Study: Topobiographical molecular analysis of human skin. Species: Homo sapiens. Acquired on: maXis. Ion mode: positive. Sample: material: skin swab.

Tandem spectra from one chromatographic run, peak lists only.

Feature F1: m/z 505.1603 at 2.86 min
109.064 / 29, 159.074 / 29, 162.100 / 29, 173.088 / 34, 175.114 / 32, 181.055 / 31, 192.114 / 29, 192.150 / 40, 200.135 / 32, 209.154 / 100, 221.139 / 32, 225.075 / 31, 267.120 / 34, 271.151 / 31, 279.084 / 51, 372.225 / 37, 388.110 / 42, 401.202 / 32, 443.176 / 32, 448.217 / 32, 503.154 / 34, 503.210 / 38

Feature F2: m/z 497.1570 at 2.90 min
108.024 / 6, 123.043 / 10, 129.070 / 7, 140.049 / 8, 153.053 / 18, 155.067 / 7, 161.058 / 6, 167.070 / 11, 171.066 / 6, 179.107 / 6, 181.050 / 100, 182.054 / 12, 199.058 / 12, 207.106 / 9, 267.156 / 13, 284.100 / 7, 294.703 / 6, 325.086 / 18, 343.103 / 29, 347.117 / 10, 361.702 / 7, 495.183 / 8

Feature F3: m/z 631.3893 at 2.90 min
99.044 / 36, 112.045 / 30, 120.085 / 29, 123.046 / 29, 129.102 / 33, 133.085 / 100, 139.033 / 32, 195.123 / 30, 198.045 / 30, 200.104 / 33, 221.134 / 49, 238.099 / 32, 248.192 / 32, 261.131 / 37, 283.173 / 34, 305.157 / 63, 309.191 / 43, 349.185 / 39, 393.210 / 39, 463.892 / 30, 499.287 / 34, 587.321 / 59

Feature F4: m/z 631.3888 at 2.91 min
133.087 / 100, 149.056 / 32, 155.077 / 53, 175.074 / 30, 175.096 / 43, 217.111 / 35, 221.138 / 56, 225.138 / 30, 239.144 / 34, 241.087 / 30, 261.130 / 64, 265.165 / 31, 267.157 / 39, 287.149 / 43, 305.152 / 36, 393.208 / 42, 394.216 / 31, 481.266 / 43, 562.065 / 48, 562.249 / 34, 603.029 / 35, 629.216 / 47

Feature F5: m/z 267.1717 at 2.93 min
95.088 / 46, 109.020 / 39, 128.059 / 28, 135.084 / 33, 149.061 / 37, 149.100 / 44, 156.069 / 39, 174.073 / 46, 178.997 / 70, 182.108 / 67, 182.998 / 35, 184.102 / 100, 189.064 / 33, 206.153 / 33, 219.111 / 44, 223.164 / 37, 231.143 / 40, 233.155 / 35, 234.060 / 33, 249.109 / 25, 250.117 / 58, 265.152 / 63

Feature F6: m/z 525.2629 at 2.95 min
103.054 / 12, 107.051 / 8, 122.075 / 8, 137.060 / 71, 138.062 / 15, 151.077 / 19, 163.075 / 18, 181.049 / 36, 189.093 / 13, 263.103 / 10, 295.134 / 35, 327.158 / 100, 328.160 / 9, 343.102 / 30, 345.170 / 29, 346.165 / 12, 365.136 / 25, 366.145 / 8, 369.170 / 9, 412.184 / 9, 485.523 / 8, 523.551 / 9

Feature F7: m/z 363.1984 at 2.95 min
91.058 / 10, 105.031 / 11, 106.033 / 8, 119.048 / 8, 122.035 / 32, 130.043 / 9, 131.052 / 9, 137.060 / 100, 138.063 / 14, 147.031 / 8, 163.075 / 49, 164.078 / 12, 185.110 / 8, 187.047 / 9, 191.033 / 8, 221.081 / 9, 252.082 / 9, 282.091 / 17, 295.132 / 10, 327.158 / 9, 331.150 / 9, 361.169 / 10

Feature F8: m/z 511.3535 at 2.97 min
136.080 / 3, 137.060 / 4, 153.054 / 8, 159.094 / 6, 178.033 / 3, 181.050 / 11, 201.084 / 3, 240.085 / 3, 267.157 / 100, 268.157 / 16, 346.652 / 3, 461.006 / 4

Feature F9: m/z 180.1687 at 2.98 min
94.042 / 4, 101.096 / 11, 107.047 / 6, 107.070 / 67, 108.071 / 9, 118.042 / 9, 119.049 / 10, 133.065 / 10, 142.121 / 5, 145.120 / 8, 147.044 / 40, 148.047 / 13, 149.058 / 8, 151.035 / 4, 151.070 / 5, 160.016 / 5, 161.058 / 24, 161.101 / 5, 162.060 / 5, 163.133 / 100, 164.135 / 13, 169.066 / 4

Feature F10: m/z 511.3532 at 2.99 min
137.059 / 8, 151.040 / 8, 169.047 / 7, 171.062 / 12, 179.111 / 8, 181.048 / 15, 183.060 / 6, 199.057 / 13, 208.056 / 7, 211.087 / 9, 239.131 / 6, 253.090 / 7, 257.244 / 7, 267.157 / 100, 268.161 / 31, 269.155 / 6, 273.076 / 7, 283.078 / 6, 343.107 / 7, 409.118 / 7, 417.050 / 7, 489.861 / 8

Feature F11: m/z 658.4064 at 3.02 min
129.104 / 58, 133.092 / 64, 139.052 / 64, 221.093 / 56, 224.089 / 53, 237.094 / 61, 273.096 / 56, 286.117 / 69, 289.037 / 67, 301.102 / 67, 309.114 / 53, 311.130 / 83, 333.209 / 58, 342.006 / 64, 400.132 / 64, 463.185 / 61, 557.296 / 58, 562.023 / 58, 617.814 / 61, 655.417 / 89, 656.348 / 56, 656.693 / 100

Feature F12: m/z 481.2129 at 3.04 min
122.036 / 18, 137.060 / 100, 138.062 / 15, 151.038 / 10, 253.090 / 10, 265.088 / 12, 285.111 / 40, 286.109 / 9, 287.113 / 10, 295.096 / 12, 297.112 / 46, 309.109 / 9, 315.125 / 13, 321.132 / 11, 401.136 / 9, 413.144 / 11, 421.167 / 42, 433.163 / 13, 434.150 / 10, 445.112 / 9, 479.243 / 15, 479.294 / 14
